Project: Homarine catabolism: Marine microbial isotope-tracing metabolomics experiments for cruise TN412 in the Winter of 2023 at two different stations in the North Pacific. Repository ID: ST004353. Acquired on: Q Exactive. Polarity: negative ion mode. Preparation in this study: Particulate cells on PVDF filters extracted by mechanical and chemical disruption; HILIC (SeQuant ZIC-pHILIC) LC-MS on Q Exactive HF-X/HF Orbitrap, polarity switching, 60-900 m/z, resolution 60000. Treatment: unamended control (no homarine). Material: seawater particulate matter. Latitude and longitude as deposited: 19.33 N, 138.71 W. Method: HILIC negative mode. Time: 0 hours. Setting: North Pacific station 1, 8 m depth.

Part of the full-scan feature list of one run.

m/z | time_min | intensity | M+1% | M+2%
207.036 | 12.06 | 1.4e5 | - | -
61.017 | 12.06 | 9.5e4 | - | -
273.008 | 12.06 | 9.2e4 | - | -
395.019 | 12.06 | 7.2e4 | - | -
313.001 | 12.06 | 6.2e4 | - | -
195.051 | 12.08 | 8.1e4 | - | -
61.027 | 12.08 | 7.2e4 | - | -
417.001 | 12.08 | 6.2e4 | - | -
329.047 | 12.08 | 6.1e4 | - | -
61.002 | 12.11 | 1.4e5 | - | -
378.972 | 12.12 | 3.6e4 | - | -
166.022 | 12.14 | 1.8e5 | - | -
400.868 | 12.14 | 1.5e5 | - | -
141.001 | 12.14 | 1.1e5 | - | -
246.898 | 12.14 | 6.9e4 | - | -
180.926 | 12.14 | 6.4e4 | - | -
286.891 | 12.14 | 5.1e4 | - | -
212.017 | 12.14 | 4.6e4 | - | -
96.959 | 12.14 | 2.6e4 | - | -
61.036 | 12.15 | 9.6e4 | - | -
331.115 | 12.15 | 4.7e4 | - | -
214.080 | 12.17 | 1.9e5 | - | -
173.045 | 12.17 | 8.0e4 | - | -
83.024 | 12.19 | 1.7e5 | - | -
109.040 | 12.19 | 1.6e5 | - | -
65.013 | 12.19 | 9.9e4 | - | -
131.045 | 12.19 | 8.9e4 | - | -
61.027 | 12.19 | 7.8e4 | - | -
99.044 | 12.20 | 4.1e4 | - | -
363.091 | 12.23 | 7.9e4 | - | -
235.121 | 12.23 | 5.2e4 | - | -
226.923 | 12.23 | 3.6e4 | - | -
385.073 | 12.23 | 3.1e4 | - | -
114.019 | 12.23 | 2.9e4 | - | -
155.946 | 12.25 | 5.0e4 | - | -
61.017 | 12.26 | 1.1e5 | - | -
219.051 | 12.26 | 8.8e4 | - | -
112.998 | 12.26 | 4.3e4 | - | -
210.931 | 12.26 | 3.8e4 | - | -
222.915 | 12.28 | 1.3e5 | - | -
135.970 | 12.28 | 4.2e4 | - | -
283.629 | 12.28 | 4.1e4 | - | -
123.901 | 12.29 | 5.8e4 | - | -
146.024 | 12.32 | 5.1e4 | - | -
284.268 | 12.32 | 4.4e4 | - | -
157.011 | 12.32 | 4.1e4 | - | -
294.904 | 12.34 | 2.1e5 | - | -
346.056 | 12.34 | 6.0e4 | - | -
101.060 | 12.36 | 1.8e5 | - | -
169.098 | 12.36 | 9.6e4 | - | -
249.970 | 12.36 | 8.6e4 | - | -
268.925 | 12.36 | 8.1e4 | - | -
184.967 | 12.36 | 2.7e4 | - | -
145.983 | 12.36 | 2.6e4 | - | -
77.968 | 12.37 | 3.5e4 | - | -
334.897 | 12.39 | 1.6e5 | - | -
328.925 | 12.39 | 4.1e4 | - | -
314.886 | 12.39 | 2.9e4 | - | -
204.913 | 12.40 | 6.3e4 | - | -
262.908 | 12.42 | 9.7e4 | - | -
107.035 | 12.42 | 8.5e4 | - | -
129.055 | 12.42 | 5.5e4 | - | -
71.013 | 12.42 | 5.0e4 | - | -
310.878 | 12.42 | 4.5e4 | - | -
322.887 | 12.42 | 3.3e4 | - | -
86.024 | 12.42 | 3.0e4 | - | -
180.958 | 12.43 | 8.7e4 | - | -
246.930 | 12.43 | 7.5e4 | - | -
312.012 | 12.43 | 6.1e4 | - | -
272.019 | 12.43 | 4.3e4 | - | -
312.902 | 12.43 | 4.1e4 | - | -
168.050 | 12.43 | 3.5e4 | - | -
195.051 | 12.45 | 9.0e4 | - | -
394.851 | 12.45 | 5.5e4 | - | -
244.906 | 12.45 | 5.4e4 | - | -
157.050 | 12.45 | 2.9e4 | - | -
109.040 | 12.46 | 9.0e4 | - | -
132.056 | 12.46 | 4.5e4 | - | -
175.061 | 12.46 | 3.8e4 | - | -
206.046 | 12.48 | 4.2e4 | - | -
151.039 | 12.49 | 3.8e4 | - | -
61.017 | 12.51 | 9.2e4 | - | -
167.057 | 12.51 | 4.7e4 | - | -
74.024 | 12.53 | 7.2e4 | - | -
211.277 | 12.53 | 4.3e4 | - | -
115.003 | 12.53 | 3.6e4 | - | -
145.050 | 12.54 | 9.1e4 | - | -
328.925 | 12.54 | 3.8e4 | - | -
328.879 | 12.56 | 8.6e4 | - | -
188.056 | 12.56 | 7.3e4 | - | -
196.935 | 12.56 | 2.9e4 | - | -
171.138 | 12.57 | 5.0e4 | - | -
94.992 | 12.59 | 1.2e5 | - | -
214.048 | 12.59 | 5.1e4 | - | -
72.008 | 12.59 | 4.3e4 | - | -
250.947 | 12.59 | 2.2e4 | - | -
379.957 | 12.63 | 9.0e4 | - | -
419.949 | 12.63 | 5.8e4 | - | -
138.019 | 12.65 | 6.4e4 | - | -
174.889 | 12.65 | 5.9e4 | - | -
